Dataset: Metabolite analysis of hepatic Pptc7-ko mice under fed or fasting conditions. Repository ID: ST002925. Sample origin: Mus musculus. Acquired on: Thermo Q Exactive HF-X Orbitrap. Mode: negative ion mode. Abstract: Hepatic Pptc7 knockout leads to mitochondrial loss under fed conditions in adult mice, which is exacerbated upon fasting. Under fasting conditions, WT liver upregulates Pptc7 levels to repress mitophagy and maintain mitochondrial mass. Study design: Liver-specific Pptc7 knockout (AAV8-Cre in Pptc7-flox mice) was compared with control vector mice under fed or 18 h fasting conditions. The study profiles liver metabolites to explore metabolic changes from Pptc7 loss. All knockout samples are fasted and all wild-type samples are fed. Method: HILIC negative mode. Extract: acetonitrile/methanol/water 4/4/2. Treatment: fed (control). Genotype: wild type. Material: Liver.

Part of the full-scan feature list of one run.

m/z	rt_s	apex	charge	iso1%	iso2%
78.9579	639	2.5e6	-	-	-
350.5274	639	1.5e6	-	-	-
177.0396	639	1.4e6	-	-	-
116.0343	639	1.1e6	-	-	-
563.0681	639	1.1e6	-	-	-
494.0468	639	8.8e5	-	-	-
111.0189	639	8.5e5	-	-	-
762.0293	639	8.4e5	-	-	-
152.0013	639	7.5e5	-	-	-
557.0795	639	6.2e5	-	-	-
138.9696	639	1.3e6	-	-	-
115.0390	639	1.0e6	-	-	-
136.9902	640	2.0e6	-	-	-
410.0501	640	1.2e6	-	-	-
306.1796	640	3.0e6	-	-	-
155.1245	640	6.4e5	-	-	-
431.0900	640	6.1e5	-	-	-
307.3956	641	3.1e6	-	-	-
304.7652	641	3.0e6	-	-	-
179.0453	641	1.6e6	-	-	-
262.0861	641	1.4e6	-	-	-
199.0718	641	7.1e5	-	-	-
145.0946	641	6.4e5	-	-	-
184.1083	641	1.3e6	-	-	-
308.8328	641	1.0e6	-	-	-
166.0977	641	5.5e5	-	-	-
160.0065	642	4.8e6	-	-	-
156.0292	642	2.4e6	-	-	-
197.0562	642	1.9e6	-	-	-
469.1317	642	1.7e6	-	-	-
303.6178	642	1.5e6	-	-	-
307.6721	642	1.5e6	-	-	-
303.3569	642	1.3e6	-	-	-
198.0877	642	1.1e6	-	-	-
304.4842	642	1.0e6	-	-	-
155.0815	642	1.0e6	-	-	-
112.0393	642	9.5e5	-	-	-
384.0540	642	9.1e5	-	-	-
185.0559	642	7.6e5	-	-	-
76.5628	642	7.3e5	-	-	-
306.8262	642	6.4e5	-	-	-
76.4764	642	5.5e5	-	-	-
635.1423	642	4.7e6	1	34	11
357.1037	642	3.5e6	-	-	-
177.0331	642	3.5e6	-	-	-
366.0434	642	3.2e6	-	-	-
242.0777	642	1.7e6	-	-	-
308.5653	642	1.3e6	-	-	-
153.0660	642	1.3e6	-	-	-
125.0346	642	1.3e6	-	-	-
135.0553	642	1.2e6	-	-	-
307.7212	642	1.1e6	-	-	-
271.7969	642	1.0e6	-	-	-
171.0763	642	8.9e5	-	-	-
141.0661	642	7.4e5	-	-	-
76.6445	642	7.4e5	-	-	-
272.3756	642	6.9e5	-	-	-
766.1080	643	5.0e6	1	40	-
146.0581	643	4.6e6	-	-	-
101.0710	643	3.2e6	-	-	-
260.0882	643	3.2e6	-	-	-
99.0553	643	1.1e6	-	-	-
86.0237	643	6.7e5	-	-	-
291.1314	643	1.8e6	-	-	-
109.0397	643	1.2e6	-	-	-
241.0492	643	1.2e6	-	-	-
84.0444	643	9.3e5	-	-	-
651.1097	643	9.3e5	-	-	-
82.0287	643	8.2e5	-	-	-
216.0984	643	7.0e5	-	-	-
308.0978	644	2.0e6	-	-	-
344.0319	644	1.9e6	-	-	-
87.0441	644	1.3e6	-	-	-
218.0664	644	1.1e6	-	-	-
313.1130	644	8.8e5	-	-	-
299.0999	644	7.2e5	-	-	-
161.0446	644	4.0e6	-	-	-
227.0643	644	2.8e6	-	-	-
412.5336	644	1.3e6	-	-	-
158.9108	645	3.7e6	-	-	-
160.9105	645	3.3e6	-	-	-
319.0265	645	1.4e6	-	-	-
132.9325	645	1.2e6	-	-	-
235.9912	646	1.9e6	-	-	-
348.9353	646	1.4e6	-	-	-
253.0496	646	1.4e6	-	-	-
426.9123	646	1.2e6	1	28	-
114.9225	646	6.4e5	-	-	-
275.0214	646	3.3e6	-	-	-
386.9689	646	1.7e6	-	-	-
444.9232	646	1.6e6	1	24	-
239.0340	646	1.5e6	-	-	-
274.0249	646	9.8e5	-	-	-
174.9696	646	7.8e5	-	-	-
133.4701	646	6.9e5	-	-	-
657.1241	646	6.5e5	-	-	-
535.0371	647	4.4e6	1	18	6
72.9920	647	3.8e6	-	-	-
331.9476	647	2.0e6	-	-	-
188.1033	647	6.3e5	-	-	-
